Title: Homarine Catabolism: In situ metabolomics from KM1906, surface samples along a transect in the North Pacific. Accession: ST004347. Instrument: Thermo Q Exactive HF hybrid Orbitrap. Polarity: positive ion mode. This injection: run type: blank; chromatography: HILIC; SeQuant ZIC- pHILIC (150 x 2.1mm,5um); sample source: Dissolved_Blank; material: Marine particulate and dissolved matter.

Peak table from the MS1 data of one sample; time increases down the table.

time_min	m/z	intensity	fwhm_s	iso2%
15.18	279.903	1.5e4	14	-
15.20	60.058	5.7e4	32	-
15.21	77.039	4.7e4	15	-
15.21	280.162	1.6e4	17	-
15.25	469.938	6.7e4	161	-
15.25	227.289	1.9e4	16	-
15.25	240.884	1.8e4	98	-
15.25	471.936	1.7e4	7	-
15.25	396.395	1.6e4	14	-
15.25	136.076	1.6e4	15	-
15.25	136.062	1.5e4	58	-
15.25	227.201	1.5e4	22	-
15.26	215.164	1.5e4	29	-
15.28	456.883	2.9e4	99	-
15.28	268.249	1.8e4	58	-
15.29	473.897	3.1e4	73	-
15.29	440.906	2.6e4	24	-
15.31	479.863	2.9e4	170	-
15.31	582.839	2.7e4	131	-
15.31	580.861	1.9e4	20	-
15.31	135.067	1.5e4	28	-
15.31	72.045	1.5e4	38	-
15.31	315.920	1.5e4	8	-
15.34	360.180	1.5e4	7	-
15.35	475.893	3.2e4	157	-
15.37	480.860	1.7e4	33	-
15.37	583.838	1.6e4	33	-
15.37	124.097	1.5e4	7	-
15.39	195.122	1.8e4	104	-
15.43	416.861	1.4e4	23	-
15.45	60.058	4.3e4	94	-
15.45	243.207	1.5e4	13	-
15.46	279.903	1.5e4	36	-
15.46	185.154	1.5e4	41	-
15.48	522.872	3.6e4	88	-
15.48	678.827	1.8e4	51	-
15.48	88.022	1.8e4	14	-
15.48	420.332	1.8e4	44	-
15.48	101.108	1.5e4	33	-
15.49	295.973	1.7e4	27	-
15.49	422.912	1.5e4	7	-
15.49	284.294	1.5e4	18	-
15.51	504.861	3.1e4	53	-
15.51	249.185	1.9e4	38	-
15.51	547.915	1.8e4	74	-
15.51	241.059	1.6e4	23	-
15.51	144.081	1.6e4	17	-
15.53	444.895	2.8e4	105	-
15.53	599.852	1.9e4	18	-
15.53	88.087	1.5e4	20	-
15.54	104.107	1.5e4	34	-
15.56	136.112	1.6e4	26	-
15.57	227.285	1.9e4	43	-
15.57	100.040	1.8e4	81	-
15.57	579.866	1.6e4	46	-
15.57	82.053	1.5e4	41	-
15.57	360.180	1.4e4	9	-
15.59	323.910	2.3e4	132	-
15.59	340.348	1.7e4	47	-
15.60	162.984	1.6e4	22	-
15.60	119.086	1.4e4	30	-
15.62	476.891	1.9e4	126	-
15.62	268.893	1.8e4	23	-
15.62	214.904	1.8e4	93	-
15.62	384.403	1.7e4	33	-
15.64	499.894	2.1e4	97	-
15.64	213.279	2.0e4	62	-
15.64	517.904	1.6e4	31	-
15.65	392.960	4.2e4	132	-
15.65	656.845	2.7e4	14	-
15.67	318.939	4.8e4	182	-
15.67	313.983	3.7e4	134	-
15.67	577.871	1.8e4	83	-
15.67	704.823	1.5e4	25	-
15.68	123.117	3.6e4	195	-
15.68	357.973	2.2e4	66	-
15.70	84.058	2.0e4	99	-
15.70	72.045	1.5e4	8	-
15.71	304.899	4.1e4	182	-
15.71	156.077	1.8e4	39	-
15.74	157.122	1.6e4	88	-
15.76	402.885	4.2e4	22	-
15.76	208.127	1.7e4	84	-
15.76	284.295	1.5e4	7	-
15.78	398.913	3.3e4	65	-
15.78	139.075	1.7e4	102	-
15.78	501.888	1.6e4	63	-
15.78	451.927	1.5e4	8	-
15.82	500.890	3.7e4	34	-
15.82	521.875	1.6e4	101	-
15.84	230.175	1.7e4	141	-
15.90	468.942	1.8e4	83	-
15.93	174.112	1.5e4	59	-
15.95	397.915	5.4e4	177	-
15.95	599.852	1.5e4	19	-
15.98	340.268	1.7e4	130	-
16.00	513.946	2.3e4	29	-
16.00	591.923	2.2e4	88	-
16.00	660.816	1.7e4	10	-
16.00	595.881	1.6e4	5	-
